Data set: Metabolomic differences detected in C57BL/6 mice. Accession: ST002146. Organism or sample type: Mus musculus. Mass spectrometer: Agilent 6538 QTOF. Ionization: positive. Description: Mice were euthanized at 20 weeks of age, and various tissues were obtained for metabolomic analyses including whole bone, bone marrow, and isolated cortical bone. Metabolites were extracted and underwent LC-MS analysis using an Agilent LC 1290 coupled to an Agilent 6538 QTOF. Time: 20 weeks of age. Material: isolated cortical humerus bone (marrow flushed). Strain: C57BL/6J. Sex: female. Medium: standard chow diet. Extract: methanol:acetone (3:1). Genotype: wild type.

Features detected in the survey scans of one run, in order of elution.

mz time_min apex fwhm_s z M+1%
806.497 5.36 1.4e3 11 - -
296.044 5.38 4.1e3 20 - -
439.243 5.38 2.7e3 8 - -
461.778 5.38 2.6e3 8 - -
298.040 5.38 2.6e3 12 - -
182.052 5.38 2.5e3 19 - -
762.521 5.38 2.1e3 18 1 72
842.511 5.38 1.6e3 27 - -
594.365 5.38 1.4e3 18 - -
566.334 5.41 5.3e3 14 - -
784.506 5.41 2.3e3 14 - -
214.136 5.41 2.2e3 19 - -
748.526 5.41 1.6e3 11 - -
109.081 5.41 1.5e3 23 - -
820.513 5.41 1.4e3 16 - -
854.480 5.41 1.4e3 10 - -
256.255 5.41 1.4e3 11 - -
289.155 5.41 1.3e3 12 - -
784.496 5.43 2.0e3 16 - -
588.318 5.43 1.9e3 8 - -
841.032 5.43 1.8e3 7 - -
552.318 5.43 1.8e3 8 - -
359.084 5.45 3.1e3 16 - -
169.055 5.45 2.6e3 15 - -
306.949 5.45 2.0e3 23 - -
222.984 5.45 1.7e3 14 - -
248.992 5.45 1.4e3 11 - -
538.309 5.48 3.0e3 10 - -
254.821 5.48 2.2e3 40 - -
890.494 5.48 1.3e3 16 - -
417.045 5.50 2.0e3 14 - -
545.279 5.50 1.8e3 7 - -
494.349 5.52 3.2e3 10 - -
283.160 5.52 2.0e3 12 - -
262.946 5.52 1.3e3 10 - -
452.306 5.54 5.7e3 11 - -
486.287 5.54 4.0e3 12 - -
112.050 5.54 3.7e3 30 - -
500.283 5.54 3.6e3 7 - -
490.321 5.54 3.3e3 11 - -
475.321 5.54 2.6e3 11 - -
233.082 5.54 1.9e3 12 - -
169.168 5.54 1.9e3 53 - -
142.082 5.57 5.2e3 8 - -
510.289 5.57 4.2e3 14 - -
192.995 5.57 3.1e3 18 - -
386.271 5.57 1.8e3 11 - -
492.341 5.57 1.5e3 8 - -
530.319 5.59 6.1e3 12 1 50
570.247 5.59 4.5e3 12 1 24
483.790 5.59 3.8e3 7 - -
916.553 5.59 2.7e3 8 1 54
474.252 5.59 2.3e3 5 - -
508.272 5.59 2.3e3 10 - -
235.163 5.59 2.0e3 10 - -
628.206 5.59 1.9e3 10 - -
463.296 5.59 1.4e3 7 - -
528.302 5.61 7.7e3 14 1 34
361.269 5.61 6.0e3 11 - -
469.772 5.61 5.7e3 8 - -
480.742 5.61 5.3e3 8 - -
937.487 5.61 5.1e3 7 1 47
385.267 5.61 3.9e3 14 - -
546.246 5.61 3.6e3 10 - -
498.231 5.61 2.6e3 7 - -
217.097 5.61 2.5e3 27 - -
944.588 5.61 2.2e3 8 1 50
923.516 5.61 1.9e3 7 - -
494.233 5.61 1.5e3 7 - -
362.268 5.61 1.5e3 10 - -
863.046 5.61 1.4e3 5 2 85
263.064 5.61 1.4e3 14 - -
548.264 5.63 7.7e3 15 - -
122.903 5.63 2.1e3 23 - -
562.228 5.63 1.6e3 7 - -
310.303 5.63 1.4e3 16 - -
272.178 5.66 6.9e3 8 - -
128.069 5.66 3.5e3 20 - -
339.284 5.66 3.3e3 10 - -
522.253 5.66 2.3e3 14 - -
500.267 5.68 6.3e3 8 1 28
341.299 5.68 6.2e3 14 1 24
337.270 5.68 3.8e3 10 - -
240.095 5.68 2.9e3 12 - -
584.234 5.68 2.6e3 15 - -
244.148 5.68 2.1e3 7 - -
520.275 5.70 3.2e3 12 1 38
642.195 5.70 1.7e3 16 - -
586.236 5.70 1.5e3 11 - -
542.254 5.73 2.9e3 15 - -
567.294 5.73 2.2e3 8 2 42
925.511 5.73 2.0e3 23 1 68
258.812 5.73 1.9e3 53 - -
514.225 5.73 1.5e3 7 - -
282.277 5.73 1.4e3 10 - -
945.476 5.73 1.3e3 19 - -
887.558 5.75 5.5e3 12 1 58
498.247 5.75 4.4e3 12 - -
313.269 5.75 4.0e3 12 - -
881.504 5.75 2.6e3 12 - -
